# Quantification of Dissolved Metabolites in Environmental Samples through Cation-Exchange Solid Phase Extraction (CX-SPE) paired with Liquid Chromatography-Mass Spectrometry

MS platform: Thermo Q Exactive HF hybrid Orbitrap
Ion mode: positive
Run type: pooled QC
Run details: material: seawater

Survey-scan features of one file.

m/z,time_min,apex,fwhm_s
512.504,5.58,2.6e4,104
61.062,5.58,1.8e4,6
174.137,5.59,1.2e5,11
140.127,5.59,1.9e4,8
461.274,5.59,1.9e4,6
258.243,5.61,2.2e4,9
234.186,5.61,1.9e4,4
370.234,5.61,1.6e4,7
67.030,5.62,2.0e4,16
301.203,5.62,1.8e4,5
136.994,5.64,5.9e4,27
184.170,5.64,1.5e4,8
151.098,5.66,1.2e5,4
127.087,5.66,1.1e5,4
84.056,5.66,1.1e5,4
149.082,5.66,1.0e5,4
139.098,5.66,9.5e4,5
129.103,5.66,9.4e4,4
150.103,5.66,8.5e4,4
102.067,5.66,7.9e4,3
145.097,5.66,7.5e4,4
103.087,5.66,7.4e4,4
168.113,5.66,7.3e4,6
89.072,5.66,7.2e4,4
117.066,5.66,5.3e4,4
175.098,5.66,4.7e4,10
131.082,5.66,4.7e4,6
153.077,5.66,4.4e4,9
207.124,5.66,3.3e4,20
118.069,5.66,2.8e4,76
137.071,5.66,2.8e4,34
180.114,5.66,2.8e4,42
113.084,5.66,2.6e4,28
155.082,5.66,2.5e4,18
244.119,5.66,2.4e4,50
318.301,5.66,2.1e4,9
246.134,5.67,2.6e4,77
141.984,5.67,2.2e4,17
277.155,5.67,2.1e4,20
384.979,5.67,2.1e4,6
255.207,5.67,1.9e4,8
126.970,5.67,1.5e4,6
314.092,5.69,7.7e4,37
244.264,5.69,2.0e4,12
185.129,5.69,1.9e4,8
357.968,5.69,1.8e4,11
302.223,5.70,4.0e4,63
239.150,5.70,2.6e4,40
181.015,5.70,1.9e4,7
371.229,5.72,2.7e4,44
370.234,5.72,1.8e4,16
103.095,5.72,1.5e4,9
261.160,5.73,2.7e4,7
96.058,5.73,2.4e4,13
294.134,5.73,2.4e4,28
141.114,5.73,2.4e4,20
354.994,5.73,2.3e4,16
112.062,5.75,3.6e4,21
120.056,5.75,3.1e4,19
97.065,5.75,2.7e4,110
134.097,5.75,2.3e4,8
150.113,5.75,2.2e4,27
240.233,5.75,1.8e4,9
98.091,5.77,4.8e4,6
353.208,5.77,3.8e4,301
153.066,5.77,2.5e4,31
109.102,5.77,2.3e4,52
91.042,5.77,2.0e4,7
445.667,5.77,2.0e4,15
136.051,5.78,7.4e4,20
398.126,5.78,2.4e4,24
371.093,5.78,2.4e4,29
108.045,5.78,2.0e4,16
163.087,5.78,1.9e4,11
227.260,5.78,1.8e4,9
297.192,5.78,1.6e4,8
146.118,5.80,2.3e4,24
78.956,5.80,2.1e4,7
294.033,5.81,3.7e4,75
416.021,5.81,3.0e4,16
484.059,5.81,2.9e4,7
210.059,5.81,2.7e4,29
355.103,5.81,2.7e4,29
86.097,5.81,2.6e4,58
198.186,5.81,2.4e4,68
316.321,5.81,2.1e4,6
184.181,5.81,2.0e4,10
98.090,5.83,7.8e4,5
181.034,5.83,3.0e4,58
147.056,5.83,2.6e4,49
512.504,5.83,2.5e4,44
663.454,5.83,2.4e4,20
161.096,5.83,2.4e4,9
164.107,5.83,2.3e4,61
120.066,5.83,2.2e4,21
158.118,5.83,2.1e4,17
191.129,5.83,1.9e4,7
314.180,5.83,1.9e4,9
492.325,5.84,5.8e4,244
315.218,5.84,3.2e4,313
179.118,5.84,3.0e4,99
115.095,5.84,2.0e4,34
216.124,5.84,1.9e4,7
312.276,5.86,5.4e4,75
163.050,5.86,3.6e4,49
281.150,5.86,2.9e4,25
180.160,5.86,2.9e4,240
198.149,5.86,2.7e4,26
144.102,5.86,2.7e4,18
251.055,5.86,2.5e4,9
113.060,5.86,2.4e4,21
344.228,5.86,2.4e4,16
407.051,5.86,2.4e4,28
250.942,5.86,2.1e4,19
209.129,5.86,2.0e4,5
151.012,5.86,2.0e4,33
416.373,5.86,1.8e4,8
302.244,5.87,5.8e4,122
153.102,5.87,3.1e4,155
224.100,5.87,2.6e4,32
366.211,5.87,2.6e4,28
289.176,5.87,2.2e4,15
108.081,5.87,2.2e4,12
140.071,5.87,2.0e4,31
335.160,5.87,1.8e4,8
252.940,5.87,1.8e4,19
214.984,5.87,1.8e4,18
211.933,5.89,2.1e4,8
318.301,5.89,2.0e4,8
383.134,5.91,2.8e4,53
144.081,5.91,2.6e4,30
218.212,5.91,2.1e4,12
119.061,5.92,3.0e4,34
229.199,5.92,2.9e4,80
678.997,5.92,2.3e4,11
181.109,5.92,2.0e4,13
104.037,5.94,8.1e4,605
384.222,5.94,7.2e4,188
401.248,5.94,4.1e4,18
226.123,5.94,3.2e4,38
308.197,5.94,2.1e4,38
657.256,5.94,1.9e4,5
343.296,5.95,6.6e4,187
313.997,5.95,3.2e4,80
173.071,5.95,2.7e4,43
208.170,5.95,2.7e4,129
227.261,5.95,2.3e4,35
283.166,5.95,2.3e4,20
410.374,5.95,2.3e4,9
151.033,5.95,2.2e4,11
314.180,5.95,1.9e4,14
185.129,5.95,1.8e4,6
331.202,5.97,4.4e4,65
536.166,5.97,2.3e4,9
286.202,5.97,2.2e4,56
234.186,5.97,2.2e4,6
103.095,5.97,1.9e4,7
401.350,5.97,1.6e4,7
98.061,5.98,2.2e4,15
88.022,5.98,2.0e4,48
209.129,5.98,1.8e4,5
103.087,6.00,1.2e5,6
154.087,6.00,2.7e4,72
289.249,6.00,2.6e4,31
137.082,6.00,2.0e4,7
140.639,6.00,1.9e4,12
158.097,6.01,2.4e4,71
237.124,6.01,1.8e4,12
246.134,6.01,1.6e4,7
107.071,6.03,2.2e4,16
156.102,6.03,2.1e4,24
73.085,6.03,1.5e4,7
61.068,6.03,1.4e4,5
105.045,6.04,1.1e5,11
98.091,6.04,1.1e5,21
201.137,6.04,5.0e4,26
196.109,6.04,4.8e4,21
150.092,6.04,3.0e4,62
114.067,6.04,2.5e4,7
67.030,6.04,2.3e4,7
337.154,6.04,2.2e4,13
163.087,6.04,1.8e4,13
114.111,6.04,1.7e4,13
165.991,6.04,1.5e4,9
220.170,6.06,2.0e4,7
200.124,6.06,2.0e4,8
78.956,6.08,2.4e4,61
182.191,6.08,2.1e4,6
390.239,6.08,1.9e4,11
170.101,6.08,1.7e4,7
148.048,6.09,3.7e4,18
136.076,6.09,2.7e4,24
372.962,6.09,2.5e4,27
182.118,6.09,2.3e4,14
163.123,6.09,2.1e4,9
207.124,6.09,1.9e4,14
170.118,6.11,2.9e4,86
533.443,6.11,2.6e4,115
105.045,6.12,1.1e5,5
140.068,6.12,8.1e4,25
158.118,6.12,2.7e4,21
233.916,6.12,2.1e4,30
189.020,6.12,1.9e4,8
82.053,6.14,2.0e4,7
212.165,6.14,1.8e4,10
244.264,6.14,1.8e4,12
255.207,6.14,1.8e4,10
102.056,6.15,3.4e4,50
371.327,6.15,2.0e4,17
113.084,6.15,1.8e4,14
94.053,6.15,1.7e4,6
101.116,6.15,1.6e4,5
398.994,6.17,2.3e4,13
461.274,6.17,2.2e4,21
422.203,6.17,2.1e4,52
105.034,6.17,2.1e4,19
329.171,6.17,1.7e4,7
370.187,6.17,1.5e4,5
277.200,6.18,4.1e4,259
288.145,6.18,2.7e4,39
247.166,6.18,2.5e4,61
198.113,6.20,1.8e4,18
416.216,6.20,1.8e4,7
214.180,6.20,1.7e4,7
211.933,6.23,2.5e4,12
218.212,6.23,1.9e4,13
156.102,6.25,2.3e4,35
137.082,6.26,7.6e4,6
108.056,6.26,3.4e4,7
158.082,6.26,2.7e4,36
216.124,6.26,2.6e4,7
121.076,6.26,2.6e4,17
370.234,6.26,2.4e4,20
366.211,6.26,2.4e4,21
250.942,6.26,2.0e4,13
204.125,6.26,1.9e4,20
289.249,6.26,1.7e4,4
100.088,6.28,2.9e4,69
181.109,6.28,2.8e4,8
114.067,6.28,2.6e4,24
277.155,6.28,2.0e4,41
153.066,6.28,1.9e4,19
98.061,6.28,1.9e4,23
132.056,6.28,1.7e4,10
226.211,6.29,2.6e4,86
167.082,6.29,2.1e4,8
301.203,6.29,2.1e4,39
540.536,6.29,1.7e4,17
61.062,6.31,2.8e4,25
157.134,6.31,2.4e4,15
182.129,6.31,2.0e4,7
392.192,6.31,1.9e4,19
258.243,6.31,1.8e4,26
407.051,6.31,1.8e4,11
475.298,6.32,2.1e4,39
84.045,6.34,3.2e4,92
126.086,6.34,2.7e4,100
219.142,6.36,1.1e5,28
336.148,6.36,7.0e4,157
222.113,6.36,2.4e4,43
148.097,6.36,2.2e4,8
107.086,6.36,2.1e4,8
134.097,6.36,1.7e4,13
105.045,6.37,1.2e5,15
198.149,6.37,2.9e4,64
120.056,6.37,2.6e4,24
113.060,6.37,2.2e4,31
536.166,6.37,2.2e4,7
227.263,6.37,2.1e4,23
261.160,6.37,2.1e4,20
194.998,6.37,2.0e4,10
151.033,6.37,1.9e4,11
103.095,6.37,1.8e4,16
420.121,6.39,1.1e5,106
195.028,6.39,5.0e4,27
186.222,6.39,3.9e4,189
194.129,6.39,2.1e4,23
127.051,6.39,2.1e4,21
289.249,6.39,1.9e4,4
75.094,6.39,1.8e4,16
616.265,6.39,1.7e4,4
318.301,6.39,1.7e4,14
91.042,6.39,1.6e4,9
445.667,6.40,4.0e4,25
101.108,6.40,2.7e4,32
337.185,6.40,2.4e4,14
224.100,6.40,2.3e4,14
398.126,6.40,2.3e4,14
167.045,6.40,2.3e4,17
141.984,6.40,2.0e4,13
198.186,6.40,2.0e4,21
708.513,6.40,1.9e4,14
380.174,6.42,8.3e4,245
109.102,6.42,2.1e4,38
185.129,6.42,2.1e4,9
286.177,6.42,1.6e4,14
225.033,6.43,5.4e4,14
504.125,6.43,2.5e4,9
136.076,6.43,2.3e4,33
67.030,6.43,1.7e4,7
117.066,6.43,1.7e4,15
302.139,6.43,1.6e4,8
126.078,6.45,3.1e4,56
141.102,6.45,1.9e4,16
161.096,6.45,1.6e4,8
107.071,6.47,2.4e4,69
152.071,6.47,1.9e4,22
177.114,6.48,1.7e4,8
550.710,6.50,3.6e4,66
163.087,6.50,2.6e4,20
114.111,6.50,2.0e4,21
216.067,6.50,1.9e4,7
105.075,6.50,1.7e4,6
503.125,6.51,7.4e4,40
286.202,6.51,2.0e4,7
227.184,6.51,1.6e4,8
392.192,6.51,1.5e4,5
185.165,6.53,2.0e4,18
147.092,6.53,1.5e4,8
178.058,6.54,2.8e4,246
188.129,6.54,2.4e4,23
372.962,6.56,1.9e4,7
393.291,6.56,1.9e4,15
678.998,6.56,1.8e4,8
317.171,6.56,1.6e4,12
161.092,6.56,1.5e4,8
340.123,6.58,3.1e4,41
220.170,6.58,2.2e4,11
126.970,6.58,1.9e4,7
657.256,6.59,3.2e4,38
114.055,6.59,1.9e4,22
475.143,6.59,1.8e4,11
370.187,6.59,1.7e4,14
136.051,6.61,5.9e4,20
107.050,6.61,3.5e4,255
474.145,6.61,3.5e4,18
144.928,6.61,3.1e4,64
142.123,6.61,2.6e4,87
398.126,6.61,2.4e4,9
102.067,6.61,2.3e4,19
198.113,6.61,2.3e4,41
244.264,6.61,2.0e4,10
194.998,6.61,1.8e4,6
209.129,6.61,1.7e4,9
308.197,6.62,2.1e4,14
150.092,6.62,2.0e4,28
416.374,6.62,1.7e4,9
210.074,6.64,2.2e4,11
167.082,6.64,1.9e4,9
88.051,6.65,2.1e4,16
224.100,6.65,2.1e4,8
505.121,6.67,3.8e4,68
407.051,6.67,2.0e4,6
149.060,6.67,1.8e4,12
168.066,6.67,1.6e4,7
211.868,6.67,1.4e4,7
656.254,6.68,9.4e4,38
461.140,6.68,6.0e4,30
315.301,6.68,3.2e4,131
504.125,6.68,2.6e4,8
210.059,6.68,2.5e4,26
243.134,6.68,2.5e4,14
194.129,6.68,2.2e4,5
294.134,6.68,2.2e4,7
399.972,6.68,2.0e4,11
163.123,6.68,1.9e4,10
61.068,6.68,1.7e4,8
82.053,6.68,1.6e4,8
290.269,6.70,7.8e4,389
142.087,6.70,5.8e4,99
452.322,6.70,2.6e4,24
185.129,6.70,2.1e4,23
115.051,6.70,2.1e4,12
220.134,6.70,2.0e4,8
73.085,6.70,1.5e4,5
188.092,6.72,9.0e4,23
680.481,6.72,2.5e4,26
158.097,6.72,1.6e4,6
506.207,6.73,4.8e4,63
251.055,6.73,3.3e4,31
371.230,6.73,2.5e4,66
229.200,6.73,2.3e4,22
194.998,6.75,1.9e4,6
115.087,6.76,1.1e5,5
103.087,6.76,9.2e4,5
89.072,6.76,8.9e4,4
131.082,6.76,4.8e4,8
117.066,6.76,4.7e4,11
170.093,6.76,3.5e4,5
199.128,6.76,3.4e4,7
184.108,6.76,2.7e4,6
129.103,6.78,9.6e4,7
140.082,6.78,9.0e4,6
99.092,6.78,8.5e4,6
154.098,6.78,7.7e4,4
721.509,6.78,7.6e4,21
137.083,6.78,6.5e4,6
150.103,6.78,6.0e4,6
151.098,6.78,5.8e4,5
142.080,6.78,5.3e4,7
